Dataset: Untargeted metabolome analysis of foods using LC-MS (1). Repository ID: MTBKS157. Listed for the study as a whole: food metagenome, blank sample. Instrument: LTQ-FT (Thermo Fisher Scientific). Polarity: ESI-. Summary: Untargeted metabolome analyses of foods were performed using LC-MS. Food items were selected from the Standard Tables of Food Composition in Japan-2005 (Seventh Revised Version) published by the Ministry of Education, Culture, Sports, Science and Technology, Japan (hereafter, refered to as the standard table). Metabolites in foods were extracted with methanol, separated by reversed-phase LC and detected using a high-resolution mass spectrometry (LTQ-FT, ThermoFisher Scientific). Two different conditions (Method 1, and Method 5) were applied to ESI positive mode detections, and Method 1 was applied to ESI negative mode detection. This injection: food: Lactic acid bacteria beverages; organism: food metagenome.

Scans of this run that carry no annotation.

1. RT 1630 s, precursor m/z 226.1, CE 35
<125.8, 4>  <178.9, 9>  <180.0, 100>  <208.0, 6>.

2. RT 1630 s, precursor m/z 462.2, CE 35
<258.3, 19>  <300.3, 5>  <330.3, 100>  <342.3, 4>  <360.3, 12>  <366.3, 5>  <384.3, 9>  <444.2, 8>.

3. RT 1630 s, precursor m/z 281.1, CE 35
<178.9, 6>  <221.0, 6>  <235.0, 100>  <237.1, 4>  <251.2, 5>  <263.1, 9>.

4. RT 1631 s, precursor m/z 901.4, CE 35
<448.5, 13>  <532.5, 6>  <574.5, 39>  <577.5, 79>  <592.5, 28>  <619.5, 33>  <661.5, 15>  <703.4, 20>  <721.4, 100>  <739.7, 4>  <772.5, 37>  <811.1, 6>  <883.6, 9>.

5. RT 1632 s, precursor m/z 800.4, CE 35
<224.4, 9>  <259.2, 18>  <356.4, 12>  <490.3, 7>  <493.4, 8>  <499.4, 7>  <502.5, 84>  <529.4, 54>  <557.5, 9>  <573.3, 43>  <672.4, 13>  <694.5, 8>  <702.3, 100>  <782.7, 16>.

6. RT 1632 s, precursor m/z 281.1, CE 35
<221.0, 6>  <235.1, 100>  <237.1, 7>  <263.1, 7>.

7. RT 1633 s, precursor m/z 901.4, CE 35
<448.3, 17>  <490.3, 7>  <514.5, 7>  <532.3, 11>  <574.4, 20>  <577.5, 67>  <592.5, 41>  <619.4, 13>  <661.5, 16>  <703.4, 14>  <721.4, 100>  <754.6, 5>  <772.5, 46>.

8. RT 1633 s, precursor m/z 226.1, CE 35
<179.1, 16>  <180.0, 100>  <189.9, 7>.

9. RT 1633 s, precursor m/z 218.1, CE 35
<88.0, 100>  <146.0, 11>.

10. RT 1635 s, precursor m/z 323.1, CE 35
<113.1, 7>  <143.0, 10>  <161.0, 21>  <185.0, 5>  <215.0, 6>  <233.0, 25>  <263.1, 9>  <277.2, 100>  <279.0, 7>  <281.1, 6>  <295.1, 6>  <305.2, 26>.

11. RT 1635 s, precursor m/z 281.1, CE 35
<235.1, 100>  <263.1, 9>.

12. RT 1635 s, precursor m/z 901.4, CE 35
<448.5, 16>  <490.1, 4>  <532.3, 6>  <574.3, 40>  <577.5, 48>  <592.3, 21>  <619.5, 19>  <661.6, 8>  <703.5, 30>  <721.5, 100>  <772.5, 31>.

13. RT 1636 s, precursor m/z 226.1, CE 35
<154.0, 4>  <178.9, 15>  <180.0, 100>  <182.1, 6>.

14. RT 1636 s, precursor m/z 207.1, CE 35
<160.9, 100>  <163.0, 9>  <178.9, 4>  <189.0, 6>.

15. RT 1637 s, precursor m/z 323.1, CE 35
<113.1, 4>  <143.1, 6>  <161.0, 18>  <178.9, 6>  <215.0, 4>  <232.0, 5>  <232.9, 33>  <251.1, 6>  <263.2, 8>  <277.0, 100>  <279.1, 6>  <281.0, 4>  <292.9, 7>  <305.2, 32>.

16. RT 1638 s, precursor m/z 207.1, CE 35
<161.0, 100>  <163.0, 6>  <179.0, 5>  <189.1, 7>.

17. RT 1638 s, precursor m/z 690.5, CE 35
<263.2, 14>  <528.4, 10>  <584.3, 13>  <590.5, 16>  <628.3, 11>  <630.0, 22>  <646.3, 11>  <654.1, 20>  <655.4, 47>  <672.5, 100>.

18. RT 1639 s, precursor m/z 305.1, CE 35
<138.8, 21>  <179.0, 38>  <197.1, 16>  <209.1, 46>  <215.1, 26>  <233.1, 30>  <245.1, 18>  <259.2, 100>  <261.0, 30>  <262.9, 23>  <269.0, 16>  <275.2, 20>  <277.2, 14>  <287.1, 60>.

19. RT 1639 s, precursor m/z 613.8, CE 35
<316.1, 19>  <452.3, 100>  <493.7, 22>  <524.4, 38>  <532.1, 23>  <542.0, 15>  <550.5, 33>  <557.0, 28>  <564.8, 26>  <566.7, 39>  <583.7, 36>  <592.1, 28>  <596.5, 39>  <604.4, 47>.

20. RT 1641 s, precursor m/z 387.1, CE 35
<341.2, 100>.

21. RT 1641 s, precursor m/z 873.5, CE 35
<711.5, 100>  <783.6, 57>  <813.7, 6>  <825.7, 4>  <855.5, 8>.

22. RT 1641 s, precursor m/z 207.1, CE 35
<161.0, 100>  <163.0, 8>  <189.1, 5>.

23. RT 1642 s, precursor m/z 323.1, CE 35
<100.8, 4>  <113.0, 21>  <143.1, 11>  <160.9, 18>  <179.0, 12>  <215.1, 7>  <233.0, 32>  <251.2, 5>  <261.2, 7>  <263.1, 9>  <277.0, 100>  <281.2, 7>  <287.2, 7>  <305.1, 30>.

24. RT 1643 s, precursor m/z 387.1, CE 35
<341.1, 100>.

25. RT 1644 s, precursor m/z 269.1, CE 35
<88.9, 42>  <161.0, 6>  <179.0, 100>  <239.1, 4>  <251.0, 7>.

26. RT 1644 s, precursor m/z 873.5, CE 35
<711.5, 100>  <753.6, 16>  <783.5, 58>  <855.5, 7>.

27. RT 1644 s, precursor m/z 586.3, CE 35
<385.3, 5>  <542.4, 100>  <568.3, 6>  <569.4, 4>.

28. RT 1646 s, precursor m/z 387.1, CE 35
<341.1, 100>.

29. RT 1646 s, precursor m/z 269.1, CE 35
<88.9, 56>  <143.1, 5>  <179.0, 100>  <223.2, 5>  <225.1, 5>  <239.1, 7>  <251.1, 6>.

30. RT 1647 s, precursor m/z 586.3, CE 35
<385.4, 6>  <542.4, 100>  <568.3, 6>.

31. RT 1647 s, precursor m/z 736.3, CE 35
<288.2, 100>  <687.6, 4>.

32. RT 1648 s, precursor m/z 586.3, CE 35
<542.4, 100>  <568.3, 5>.

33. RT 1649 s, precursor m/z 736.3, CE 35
<288.2, 100>.

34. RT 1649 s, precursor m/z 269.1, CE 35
<89.0, 37>  <161.1, 4>  <179.0, 100>  <225.1, 6>  <239.2, 5>  <251.2, 8>.

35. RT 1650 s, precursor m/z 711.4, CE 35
<242.3, 10>  <339.2, 5>  <467.4, 8>  <582.5, 100>  <693.5, 12>.

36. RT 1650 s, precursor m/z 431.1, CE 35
<179.0, 7>  <251.2, 6>  <341.2, 100>.

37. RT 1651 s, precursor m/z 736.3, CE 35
<288.1, 100>.

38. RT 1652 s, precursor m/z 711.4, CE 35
<242.3, 14>  <339.2, 8>  <467.3, 12>  <582.5, 100>  <667.6, 6>  <693.4, 20>.

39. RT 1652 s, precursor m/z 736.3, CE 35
<288.2, 100>  <289.2, 61>  <693.4, 4>.

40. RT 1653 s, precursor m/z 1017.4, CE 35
<844.6, 6>  <929.5, 15>  <973.4, 100>  <999.5, 5>.

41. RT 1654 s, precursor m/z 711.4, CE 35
<242.3, 12>  <339.2, 6>  <467.5, 14>  <564.6, 4>  <582.5, 100>  <693.4, 18>  <694.5, 4>.

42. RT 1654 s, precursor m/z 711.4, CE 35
<242.2, 13>  <339.2, 6>  <467.3, 13>  <468.3, 5>  <582.5, 100>  <583.5, 39>  <693.4, 18>  <694.5, 10>.

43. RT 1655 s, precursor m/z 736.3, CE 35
<288.1, 100>  <289.3, 44>  <647.4, 4>  <692.1, 7>.

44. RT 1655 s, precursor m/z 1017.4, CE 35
<844.5, 9>  <888.6, 4>  <929.4, 18>  <973.5, 100>.

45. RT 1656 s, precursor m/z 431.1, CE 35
<161.1, 13>  <179.0, 5>  <251.0, 26>  <305.1, 5>  <341.2, 100>  <384.9, 4>.

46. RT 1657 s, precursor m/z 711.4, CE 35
<242.3, 13>  <339.2, 11>  <467.4, 12>  <468.5, 4>  <582.5, 100>  <583.5, 31>  <693.4, 20>  <694.5, 10>.

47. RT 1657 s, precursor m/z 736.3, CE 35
<288.2, 100>  <289.2, 69>.

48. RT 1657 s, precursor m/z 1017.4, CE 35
<844.4, 8>  <888.4, 7>  <929.4, 19>  <973.5, 100>.

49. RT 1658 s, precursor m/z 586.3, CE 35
<385.3, 5>  <542.4, 100>  <543.4, 31>  <568.3, 6>  <569.4, 19>.

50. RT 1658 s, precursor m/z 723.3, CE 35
<312.2, 38>  <330.3, 92>  <496.2, 53>  <624.8, 11>  <625.4, 100>  <631.2, 4>  <660.2, 6>  <704.9, 5>  <705.5, 9>.

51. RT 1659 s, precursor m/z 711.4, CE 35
<242.2, 11>  <339.2, 6>  <467.4, 13>  <468.4, 5>  <582.4, 100>  <583.5, 34>  <693.4, 16>  <694.5, 8>.

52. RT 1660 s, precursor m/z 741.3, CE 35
<608.4, 5>  <679.4, 7>  <705.3, 5>  <706.4, 8>  <723.4, 100>.

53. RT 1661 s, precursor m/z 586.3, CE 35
<385.3, 5>  <542.4, 100>  <543.4, 26>  <568.4, 7>  <569.4, 16>.

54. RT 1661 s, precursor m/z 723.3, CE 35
<241.2, 4>  <312.3, 30>  <330.3, 80>  <494.7, 5>  <496.2, 50>  <591.2, 5>  <625.4, 100>  <632.8, 9>  <679.2, 5>  <705.3, 7>  <705.9, 7>.

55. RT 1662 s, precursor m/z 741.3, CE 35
<608.3, 5>  <679.4, 7>  <705.3, 4>  <706.3, 11>  <723.4, 100>.

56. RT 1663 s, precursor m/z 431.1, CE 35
<160.9, 15>  <179.0, 15>  <233.0, 6>  <251.0, 29>  <305.1, 10>  <341.2, 100>  <401.3, 5>.

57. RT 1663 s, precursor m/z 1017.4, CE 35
<788.4, 5>  <929.4, 5>  <930.5, 16>  <956.6, 5>  <973.5, 39>  <974.5, 100>.

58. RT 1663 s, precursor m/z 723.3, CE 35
<312.3, 28>  <330.2, 75>  <496.4, 31>  <543.2, 7>  <595.5, 4>  <625.3, 100>  <705.2, 10>.

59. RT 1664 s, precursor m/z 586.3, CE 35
<385.3, 5>  <542.3, 100>  <543.5, 27>  <568.4, 5>  <569.4, 17>.

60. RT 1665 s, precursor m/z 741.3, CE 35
<594.3, 4>  <608.4, 7>  <679.4, 6>  <705.3, 5>  <706.4, 11>  <723.3, 100>.

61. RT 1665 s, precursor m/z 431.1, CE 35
<161.1, 8>  <179.0, 14>  <233.1, 5>  <251.1, 38>  <277.1, 4>  <305.1, 22>  <341.2, 100>  <401.3, 4>  <413.1, 4>.

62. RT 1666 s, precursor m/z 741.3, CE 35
<680.3, 8>  <706.3, 14>  <707.4, 11>  <723.4, 56>  <724.4, 100>.

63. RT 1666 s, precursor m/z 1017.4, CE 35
<929.6, 9>  <930.5, 10>  <973.4, 50>  <974.5, 100>.

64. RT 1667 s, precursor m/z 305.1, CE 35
<101.0, 19>  <112.9, 12>  <130.9, 13>  <142.9, 31>  <178.6, 24>  <179.2, 18>  <209.1, 52>  <215.0, 20>  <227.1, 13>  <245.1, 23>  <259.1, 100>  <269.1, 12>  <275.1, 17>  <287.2, 32>.

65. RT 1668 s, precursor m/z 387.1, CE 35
<341.1, 100>.

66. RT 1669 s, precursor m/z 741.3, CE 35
<608.4, 5>  <609.4, 6>  <679.4, 7>  <680.4, 6>  <706.4, 8>  <707.4, 12>  <723.3, 88>  <724.4, 100>.

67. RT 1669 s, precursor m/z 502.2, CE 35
<369.4, 9>  <466.3, 7>  <467.4, 8>  <484.3, 100>.

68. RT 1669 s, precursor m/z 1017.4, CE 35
<845.6, 8>  <930.3, 31>  <973.5, 24>  <974.5, 100>.

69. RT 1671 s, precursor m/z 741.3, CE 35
<608.5, 4>  <609.4, 6>  <679.3, 5>  <680.5, 6>  <706.3, 11>  <707.5, 11>  <723.4, 55>  <724.4, 100>.

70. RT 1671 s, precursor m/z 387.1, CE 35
<341.1, 100>.

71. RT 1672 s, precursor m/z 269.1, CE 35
<88.9, 46>  <142.8, 5>  <160.7, 4>  <179.0, 100>  <223.1, 4>  <239.0, 10>  <251.2, 5>.

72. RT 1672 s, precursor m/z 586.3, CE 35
<542.3, 100>  <568.5, 6>.

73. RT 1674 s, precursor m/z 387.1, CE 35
<341.2, 100>.

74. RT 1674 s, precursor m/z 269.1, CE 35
<89.0, 37>  <143.0, 4>  <160.9, 5>  <179.0, 100>  <209.0, 7>  <225.0, 5>  <239.1, 7>  <251.1, 4>.

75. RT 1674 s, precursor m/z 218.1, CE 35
<87.9, 100>  <146.0, 12>.

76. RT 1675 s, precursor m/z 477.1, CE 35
<257.3, 5>  <297.0, 25>  <300.0, 9>  <315.5, 14>  <345.1, 9>  <405.3, 7>  <417.2, 18>  <430.6, 29>  <431.2, 100>  <433.0, 8>  <454.2, 14>  <459.3, 31>.

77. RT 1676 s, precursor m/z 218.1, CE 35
<87.9, 100>  <146.1, 12>.

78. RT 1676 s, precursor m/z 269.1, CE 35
<88.9, 37>  <179.0, 100>  <209.0, 8>  <239.0, 9>  <251.1, 10>.

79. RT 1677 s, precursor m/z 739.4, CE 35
<430.3, 4>  <448.4, 15>  <520.2, 5>  <577.4, 100>  <610.4, 7>  <619.4, 22>  <649.4, 46>.

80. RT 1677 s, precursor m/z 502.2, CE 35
<369.3, 10>  <466.5, 7>  <484.3, 100>.

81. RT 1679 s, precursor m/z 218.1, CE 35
<87.9, 100>  <146.0, 13>.

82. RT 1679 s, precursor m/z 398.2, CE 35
<218.1, 100>  <306.3, 5>  <318.0, 9>  <327.0, 7>  <379.8, 4>.

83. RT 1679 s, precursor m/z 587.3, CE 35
<465.3, 4>  <542.3, 10>  <543.4, 6>  <569.3, 100>.

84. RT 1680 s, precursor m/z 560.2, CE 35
<218.1, 100>  <443.5, 5>.

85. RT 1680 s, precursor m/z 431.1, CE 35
<161.0, 7>  <179.1, 19>  <251.1, 26>  <305.1, 25>  <341.1, 100>  <385.2, 7>  <401.3, 4>  <413.1, 4>.

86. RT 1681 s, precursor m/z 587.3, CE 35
<465.3, 5>  <525.5, 6>  <542.3, 8>  <569.3, 100>.

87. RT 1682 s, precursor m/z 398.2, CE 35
<218.1, 100>  <352.3, 5>  <380.2, 5>.

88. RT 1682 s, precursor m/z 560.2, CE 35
<218.1, 100>  <227.3, 4>  <340.9, 4>  <537.1, 4>  <541.5, 5>.

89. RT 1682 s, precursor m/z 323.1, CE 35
<112.9, 4>  <130.9, 4>  <161.0, 16>  <179.0, 7>  <215.0, 8>  <233.1, 12>  <251.0, 7>  <263.2, 12>  <277.1, 100>  <293.1, 4>  <305.3, 29>.

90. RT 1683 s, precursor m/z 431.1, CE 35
<179.0, 10>  <251.1, 12>  <305.1, 12>  <341.2, 100>.

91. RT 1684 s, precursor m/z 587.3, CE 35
<465.3, 5>  <525.4, 6>  <542.2, 5>  <569.3, 100>.
